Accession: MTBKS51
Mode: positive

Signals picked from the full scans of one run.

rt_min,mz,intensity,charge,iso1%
17.07,547.477,1.4e2,-,-
17.07,631.529,1.4e2,-,-
17.07,588.515,1.4e2,-,-
17.08,454.391,2.9e2,-,-
17.08,606.568,1.9e2,-,-
17.08,557.455,1.8e2,-,-
17.08,700.585,1.7e2,-,-
17.08,590.545,1.6e2,-,-
17.08,312.320,1.5e2,-,-
17.08,449.374,1.5e2,-,-
17.09,580.546,2.0e2,-,-
17.09,550.505,2.0e2,-,-
17.09,618.561,1.8e2,-,-
17.09,566.546,1.7e2,-,-
17.09,489.396,1.6e2,-,-
17.09,493.426,1.6e2,-,-
17.09,537.492,1.5e2,-,-
17.09,459.348,1.4e2,-,-
17.09,555.458,1.4e2,-,-
17.10,440.354,2.8e2,-,-
17.10,528.409,2.5e2,-,-
17.10,556.447,1.9e2,-,-
17.10,604.555,1.9e2,-,-
17.10,600.493,1.9e2,-,-
17.10,505.432,1.8e2,-,-
17.10,576.520,1.8e2,-,-
17.10,656.548,1.7e2,-,-
17.10,455.391,1.7e2,-,-
17.10,506.446,1.4e2,-,-
17.11,620.580,2.0e2,-,-
17.11,396.328,1.5e2,-,-
17.11,615.504,1.6e2,-,-
17.11,559.472,1.5e2,-,-
17.11,441.359,1.5e2,-,-
17.12,526.428,1.9e2,-,-
17.12,632.579,1.9e2,-,-
17.12,557.446,1.7e2,-,-
17.12,602.528,1.6e2,-,-
17.13,498.394,1.8e2,-,-
17.13,606.577,1.8e2,-,-
17.13,584.496,1.6e2,-,-
17.13,659.531,1.5e2,-,-
17.13,585.477,1.4e2,-,-
17.14,534.480,1.6e2,-,-
17.15,658.516,2.2e2,-,-
17.15,482.404,2.1e2,-,-
17.15,571.460,2.0e2,-,-
17.15,631.536,1.5e2,-,-
17.15,546.477,1.5e2,-,-
17.16,563.485,2.2e2,-,-
17.16,578.540,2.1e2,-,-
17.16,535.474,1.6e2,-,-
17.17,542.428,1.6e2,-,-
17.17,542.434,1.5e2,-,-
17.18,550.509,1.8e2,-,-
17.18,628.528,1.7e2,-,-
17.18,506.439,1.6e2,-,-
17.18,461.373,1.5e2,-,-
17.18,613.507,1.5e2,-,-
17.19,566.536,1.9e2,-,-
17.19,536.495,1.8e2,-,-
17.19,568.479,1.6e2,-,-
17.19,618.580,1.5e2,-,-
17.19,449.371,1.4e2,-,-
17.19,473.366,1.4e2,-,-
17.19,684.575,1.4e2,-,-
17.20,533.461,1.6e2,-,-
17.20,615.495,1.6e2,-,-
17.20,656.552,1.5e2,-,-
17.20,520.460,1.5e2,-,-
17.20,509.467,1.4e2,-,-
17.21,622.597,1.8e2,-,-
17.21,578.549,1.7e2,-,-
17.21,580.554,1.7e2,-,-
17.22,592.554,2.0e2,-,-
17.22,419.316,1.9e2,-,-
17.22,604.550,1.8e2,-,-
17.22,620.588,1.8e2,-,-
17.22,357.256,1.6e2,1,26
17.22,438.378,1.5e2,-,-
17.22,401.282,2.0e2,1,30
17.22,590.537,1.7e2,-,-
17.22,465.400,1.5e2,-,-
17.23,484.379,2.9e2,-,-
17.23,573.465,1.9e2,-,-
17.23,468.391,1.9e2,-,-
17.23,620.574,1.8e2,-,-
17.23,505.428,1.8e2,-,-
17.23,445.318,1.8e2,-,-
17.23,574.498,1.5e2,-,-
17.23,612.509,1.5e2,-,-
17.23,642.558,1.4e2,-,-
17.24,570.455,2.2e2,-,-
17.24,612.519,1.5e2,-,-
17.24,508.461,1.4e2,-,-
17.25,594.569,1.9e2,-,-
17.25,468.398,1.8e2,-,-
17.25,487.377,1.7e2,-,-
17.25,579.512,1.7e2,-,-
17.25,545.456,1.5e2,-,-
17.25,601.500,1.5e2,-,-
17.26,571.463,1.8e2,-,-
17.26,566.546,1.6e2,-,-
17.26,527.424,1.6e2,-,-
17.27,563.491,1.6e2,-,-
17.27,587.475,1.4e2,-,-
17.28,548.489,1.6e2,-,-
17.28,542.435,1.5e2,-,-
17.28,648.617,1.6e2,-,-
17.28,590.548,1.5e2,-,-
17.29,622.608,1.9e2,-,-
17.29,576.523,1.6e2,-,-
17.31,602.530,1.6e2,-,-
17.31,551.494,1.5e2,-,-
17.31,508.454,1.4e2,-,-
17.33,590.536,1.8e2,-,-
17.33,580.562,1.7e2,-,-
17.33,646.595,1.5e2,-,-
17.34,606.571,1.9e2,-,-
17.34,564.529,1.6e2,-,-
17.34,560.484,1.5e2,-,-
17.35,708.510,2.7e2,-,-
17.35,503.414,1.7e2,-,-
17.36,764.529,5.1e2,1,48
17.36,763.509,4.8e2,-,-
17.36,750.520,3.2e2,1,58
17.36,694.491,2.8e2,1,63
17.36,708.503,2.4e2,-,-
17.36,592.548,1.8e2,-,-
17.36,507.447,1.8e2,-,-
17.36,618.566,1.7e2,-,-
17.36,536.491,1.6e2,-,-
17.37,763.513,4.7e2,-,-
17.37,663.448,3.1e2,1,51
17.37,603.517,1.5e2,-,-
17.38,595.529,1.7e2,-,-
17.39,445.322,1.8e2,-,-
17.39,526.424,1.7e2,-,-
17.39,615.502,1.4e2,-,-
17.39,538.509,1.7e2,-,-
17.40,566.530,1.8e2,-,-
17.40,537.489,1.5e2,-,-
17.40,577.511,1.5e2,-,-
17.41,564.517,1.9e2,-,-
17.41,604.559,1.6e2,-,-
17.41,503.419,1.5e2,-,-
17.41,651.548,1.5e2,-,-
17.41,549.483,1.4e2,-,-
17.42,607.544,1.8e2,-,-
17.42,699.586,1.6e2,-,-
17.43,594.574,1.8e2,-,-
17.43,562.502,1.7e2,-,-
17.43,700.592,1.6e2,-,-
17.43,634.604,1.6e2,-,-
17.43,557.462,1.4e2,-,-
17.44,531.438,1.7e2,-,-
17.44,658.512,1.7e2,-,-
17.44,648.618,1.5e2,-,-
17.44,481.426,1.4e2,-,-
17.44,534.473,1.5e2,-,-
17.44,860.657,1.5e2,1,62
17.45,816.632,1.8e2,1,59
17.45,700.586,1.7e2,-,-
17.45,512.409,1.4e2,-,-
17.46,489.400,1.8e2,-,-
17.46,632.593,1.7e2,-,-
17.46,622.607,1.7e2,-,-
17.47,526.430,1.9e2,-,-
17.48,620.576,1.9e2,-,-
17.49,772.609,2.4e2,1,48
17.49,758.216,2.0e2,-,-
17.49,576.524,1.7e2,-,-
17.50,562.504,1.7e2,-,-
17.50,702.549,1.7e2,-,-
17.50,533.466,1.5e2,-,-
17.50,588.508,1.4e2,-,-
17.50,509.461,1.4e2,-,-
17.50,728.587,3.0e2,-,-
17.50,628.526,1.7e2,-,-
17.50,465.402,1.4e2,-,-
17.51,551.501,1.4e2,-,-
17.51,559.470,1.4e2,-,-
17.52,684.563,3.0e2,1,60
17.52,102.126,1.8e2,-,-
17.52,573.467,1.7e2,-,-
17.52,686.589,1.7e2,-,-
17.52,759.218,1.5e2,-,-
17.52,556.438,1.5e2,-,-
17.53,604.544,1.9e2,-,-
17.53,571.471,1.8e2,-,-
17.53,687.200,1.6e2,-,-
17.53,636.615,1.5e2,-,-
17.53,698.591,1.5e2,-,-
17.53,632.584,1.5e2,-,-
17.53,560.492,1.4e2,-,-
17.54,640.535,2.6e2,-,-
17.54,440.358,2.1e2,-,-
17.54,566.534,1.9e2,-,-
17.54,531.441,1.8e2,-,-
17.55,684.196,6.7e2,1,69
